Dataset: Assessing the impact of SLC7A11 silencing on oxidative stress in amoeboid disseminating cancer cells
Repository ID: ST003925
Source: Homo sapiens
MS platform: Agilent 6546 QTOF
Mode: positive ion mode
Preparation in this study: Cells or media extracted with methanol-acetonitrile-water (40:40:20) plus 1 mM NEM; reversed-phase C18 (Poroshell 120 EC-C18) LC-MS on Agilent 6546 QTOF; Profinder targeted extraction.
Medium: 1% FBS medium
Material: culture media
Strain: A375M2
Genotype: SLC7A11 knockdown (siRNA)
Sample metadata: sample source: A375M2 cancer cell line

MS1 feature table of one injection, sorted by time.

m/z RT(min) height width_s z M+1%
122.070 0.17 1.5e4 3 - -
574.457 0.17 1.3e4 4 1 33
282.903 0.17 1.2e4 4 - -
350.891 0.17 1.1e4 3 - -
339.371 0.19 1.5e4 5 1 36
534.384 0.19 7.6e3 4 - -
328.895 0.19 6.9e3 5 - -
198.939 0.20 3.6e4 5 1 17
140.916 0.20 2.2e4 16 - -
344.873 0.20 1.5e4 5 - -
143.996 0.20 1.3e4 18 - -
110.008 0.20 1.2e4 35 - -
128.018 0.20 1.1e4 7 - -
162.972 0.20 1.1e4 6 - -
214.926 0.20 1.0e4 11 - -
218.909 0.20 6.9e3 13 - -
186.006 0.29 1.0e4 23 - -
140.001 0.30 1.3e4 26 - -
627.647 0.30 1.0e4 21 1 45
124.086 0.35 6.9e3 33 - -
136.930 0.44 3.0e4 8 - -
143.153 0.45 1.4e4 16 - -
126.127 0.49 4.5e4 18 1 13
120.935 0.52 1.8e4 8 - -
204.887 0.52 9.6e3 13 - -
243.897 0.54 6.5e3 43 - -
160.180 0.55 2.0e4 22 - -
101.949 0.65 2.3e4 9 - -
174.877 0.65 8.4e3 28 - -
117.930 0.70 1.8e4 23 - -
126.935 0.70 1.4e4 24 - -
282.891 0.70 8.1e3 20 - -
252.863 0.70 8.0e3 18 - -
298.868 0.74 2.1e4 21 - -
118.946 0.75 7.6e3 31 - -
450.808 0.75 7.5e3 40 - -
236.898 0.77 3.3e4 45 - -
226.896 0.79 9.7e3 29 - -
116.940 0.82 3.2e4 55 - -
207.922 0.85 1.3e4 26 - -
314.877 0.85 8.7e3 32 - -
306.889 0.85 8.6e3 23 - -
196.915 0.87 1.3e4 12 - -
200.928 0.89 2.7e4 26 - -
302.890 0.89 2.6e4 29 - -
228.923 0.89 1.3e4 27 - -
436.820 0.89 6.8e3 27 - -
402.857 0.89 6.4e3 32 - -
414.838 0.90 3.0e4 27 - -
246.933 0.92 5.2e4 28 1 5
398.872 0.92 2.5e4 30 - -
574.832 0.92 9.7e3 43 - -
612.781 0.92 7.8e3 25 - -
510.824 0.94 8.6e3 23 - -
296.915 0.94 6.7e3 25 - -
590.801 0.95 1.6e4 32 - -
278.905 0.95 1.4e4 31 - -
380.865 0.95 6.9e3 30 - -
152.907 0.95 6.4e3 24 - -
420.854 0.97 1.3e4 30 - -
396.827 0.97 9.3e3 25 - -
443.791 0.97 8.8e3 40 - -
198.917 0.99 1.3e4 26 - -
218.909 0.99 7.9e3 31 - -
358.881 1.00 8.5e3 31 - -
766.762 1.02 7.2e3 32 - -
200.937 1.04 6.8e3 47 - -
218.888 1.09 7.3e3 48 - -
196.916 1.14 1.4e4 36 - -
214.926 1.22 1.9e4 26 - -
428.826 1.24 2.6e4 47 - -
427.825 1.24 1.1e4 39 - -
239.965 1.25 1.0e4 52 - -
410.816 1.29 6.6e3 46 - -
604.789 1.32 1.2e4 40 - -
610.804 1.32 1.1e4 34 - -
434.842 1.34 1.2e4 43 - -
412.860 1.35 3.7e4 43 - -
619.753 1.35 8.5e3 37 - -
786.766 1.35 8.2e3 27 - -
802.732 1.35 7.3e3 24 - -
405.844 1.37 1.8e4 55 - -
418.877 1.39 8.1e3 35 - -
978.696 1.39 6.4e3 11 1 23
594.839 1.40 8.7e3 24 - -
121.050 1.42 3.4e4 106 - -
770.802 1.42 7.2e3 38 - -
603.787 1.44 6.6e3 47 - -
1314.668 1.50 6.5e3 21 1 21
252.142 1.52 1.3e4 110 1 17
581.807 1.54 2.2e4 40 1 17
126.054 1.54 1.0e4 67 - -
728.818 1.55 8.1e3 61 - -
704.858 1.59 1.0e4 37 - -
1468.635 1.60 1.1e4 44 - -
110.059 1.60 7.0e3 16 - -
1056.783 1.60 6.6e3 27 - -
922.004 1.62 2.4e4 101 - -
880.821 1.64 8.9e3 29 - -
757.770 1.64 7.3e3 28 - -
918.768 1.67 2.7e4 52 - -
177.974 1.67 1.2e4 42 - -
552.873 1.67 7.5e3 13 - -
112.954 1.67 6.6e3 38 - -
1109.692 1.67 6.5e3 24 - -
528.896 1.69 2.2e4 35 - -
178.974 1.69 1.1e4 44 - -
902.800 1.70 2.5e4 40 1 11
1078.764 1.70 2.2e4 38 - -
1430.689 1.70 6.5e3 34 1 20
158.968 1.72 4.4e4 4 - -
1094.731 1.72 2.2e4 41 - -
1270.693 1.72 9.4e3 37 - -
1452.669 1.72 8.8e3 42 1 25
1276.707 1.75 1.6e4 43 1 21
1254.727 1.75 1.3e4 29 1 19
140.957 1.75 8.7e3 55 - -
1080.743 1.75 6.4e3 37 - -
552.855 1.77 2.1e4 81 - -
1100.743 1.77 1.9e4 51 1 17
726.838 1.79 3.6e4 44 - -
742.806 1.80 4.1e4 63 1 8
904.780 1.82 7.8e3 35 - -
110.939 1.84 1.1e4 44 - -
568.846 1.85 7.4e3 41 - -
158.968 1.87 4.7e4 6 - -
1292.673 1.89 1.9e4 47 1 16
1490.615 1.89 7.3e3 65 1 26
1116.710 1.90 2.5e4 63 - -
551.868 1.90 6.8e3 69 - -
376.902 1.94 1.3e4 10 - -
1308.640 1.95 8.8e3 56 1 22
924.782 1.99 2.0e4 66 - -
567.846 2.00 9.1e3 69 - -
354.859 2.00 6.8e3 79 - -
1122.726 2.02 8.6e3 73 - -
1132.678 2.04 1.3e4 71 - -
764.785 2.05 2.8e4 79 - -
1314.653 2.05 1.0e4 74 1 28
1298.687 2.10 7.5e3 62 - -
940.747 2.12 2.4e4 75 1 11
211.143 2.15 8.5e3 120 - -
770.805 2.15 7.2e3 8 - -
1138.691 2.17 1.1e4 54 - -
198.961 2.19 2.3e4 32 - -
392.883 2.19 8.7e3 76 - -
748.820 2.20 2.2e4 75 1 12
356.892 2.22 1.1e4 82 - -
372.869 2.24 3.3e4 81 - -
406.852 2.24 2.5e4 58 1 7
582.815 2.24 8.1e3 55 - -
568.846 2.24 7.1e3 20 - -
572.858 2.27 2.6e4 78 - -
1078.764 2.27 6.7e3 20 - -
946.764 2.32 1.0e4 49 - -
552.866 2.32 9.0e3 15 - -
962.745 2.32 8.1e3 9 - -
1132.702 2.32 6.5e3 8 - -
1330.619 2.34 6.8e3 50 1 21
396.896 2.35 3.1e4 79 - -
391.883 2.35 8.6e3 80 - -
1154.657 2.35 7.7e3 43 1 26
770.801 2.37 9.5e3 46 - -
786.767 2.45 1.3e4 39 - -
230.889 2.47 1.3e4 37 - -
1122.714 2.49 7.4e3 9 - -
1122.737 2.49 6.5e3 8 - -
956.715 2.50 1.5e4 80 1 15
123.054 2.50 8.5e3 93 - -
588.823 2.52 3.5e4 50 - -
962.729 2.52 1.2e4 47 1 19
220.934 2.54 4.0e4 46 - -
610.805 2.57 1.4e4 25 - -
212.879 2.57 8.2e3 45 - -
780.753 2.59 1.7e4 46 1 12
418.878 2.60 1.0e4 32 - -
394.872 2.60 8.0e3 61 - -
776.244 2.60 7.7e3 8 1 25
202.923 2.62 1.4e4 42 - -
375.904 2.62 1.2e4 79 - -
439.212 2.62 1.0e4 7 - -
176.091 2.64 2.9e4 12 - -
594.840 2.64 1.1e4 39 - -
300.644 2.64 1.0e4 10 2 43
412.861 2.65 3.7e4 38 1 6
978.694 2.65 8.3e3 31 - -
604.790 2.67 2.2e4 31 - -
434.843 2.67 1.0e4 16 - -
802.732 2.67 8.4e3 29 - -
444.798 2.67 8.0e3 21 - -
394.849 2.67 6.8e3 32 - -
236.898 2.69 3.3e4 5 - -
410.816 2.69 2.4e4 4 - -
102.942 2.69 1.9e4 6 - -
239.965 2.69 1.6e4 8 - -
197.923 2.69 1.4e4 5 - -
626.761 2.69 1.3e4 9 - -
414.843 2.69 1.2e4 5 - -
413.849 2.69 1.2e4 4 - -
420.838 2.69 1.1e4 5 - -
